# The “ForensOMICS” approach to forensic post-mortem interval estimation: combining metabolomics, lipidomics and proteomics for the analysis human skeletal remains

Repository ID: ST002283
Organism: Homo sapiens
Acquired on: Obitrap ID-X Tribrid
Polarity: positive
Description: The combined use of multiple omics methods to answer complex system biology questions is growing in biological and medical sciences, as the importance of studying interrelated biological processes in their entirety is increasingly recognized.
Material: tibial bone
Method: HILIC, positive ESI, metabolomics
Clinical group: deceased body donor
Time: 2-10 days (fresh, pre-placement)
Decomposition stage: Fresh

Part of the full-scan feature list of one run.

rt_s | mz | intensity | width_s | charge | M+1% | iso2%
552 | 369.2129 | 1.2e5 | 6 | - | - | -
553 | 362.0192 | 9.0e4 | 6 | - | - | -
553 | 182.0806 | 2.1e5 | 6 | 1 | 11 | -
553 | 126.0545 | 1.8e5 | 9 | - | - | -
553 | 226.0443 | 1.6e5 | 6 | - | - | -
554 | 165.0541 | 7.6e4 | 6 | - | - | -
554 | 117.1382 | 2.0e5 | 6 | - | - | -
554 | 400.2185 | 6.8e4 | 4 | - | - | -
554 | 136.0752 | 5.6e4 | 6 | - | - | -
556 | 433.2161 | 7.5e4 | 3 | - | - | -
556 | 217.1539 | 6.0e4 | 3 | - | - | -
556 | 324.1634 | 4.8e4 | 4 | - | - | -
556 | 264.1309 | 4.7e4 | 3 | - | - | -
556 | 432.2209 | 4.2e4 | 4 | - | - | -
556 | 126.0544 | 2.1e5 | 4 | - | - | -
556 | 362.1791 | 1.4e5 | 4 | - | - | -
556 | 667.4770 | 1.2e5 | 18 | - | - | -
556 | 242.1491 | 9.1e4 | 5 | - | - | -
556 | 579.9263 | 8.8e4 | 5 | - | - | -
556 | 755.5289 | 8.3e4 | 22 | - | - | -
556 | 563.4017 | 5.9e4 | 3 | - | - | -
556 | 646.4670 | 5.7e4 | 3 | - | - | -
556 | 314.1810 | 5.7e4 | 3 | - | - | -
556 | 687.9320 | 5.2e4 | 15 | - | - | -
556 | 153.0653 | 4.9e4 | 3 | - | - | -
556 | 199.1273 | 4.7e4 | 6 | - | - | -
556 | 857.5965 | 4.7e4 | 16 | - | - | -
556 | 224.1386 | 4.3e4 | 7 | - | - | -
556 | 624.4542 | 4.2e4 | 5 | - | - | -
556 | 201.2400 | 4.2e4 | 50 | - | - | -
557 | 340.1971 | 1.2e5 | 5 | - | - | -
558 | 203.1384 | 9.9e4 | 4 | - | - | -
558 | 141.0654 | 4.3e4 | 5 | - | - | -
558 | 187.1071 | 3.1e5 | 4 | 1 | 7 | -
560 | 858.0981 | 4.6e4 | 10 | - | - | -
561 | 245.1488 | 1.2e5 | 7 | 1 | 15 | -
561 | 497.2710 | 1.1e5 | 6 | - | - | -
561 | 169.1694 | 9.4e4 | 30 | - | - | -
561 | 231.1696 | 8.0e4 | 3 | - | - | -
561 | 212.1024 | 7.6e4 | 4 | - | - | -
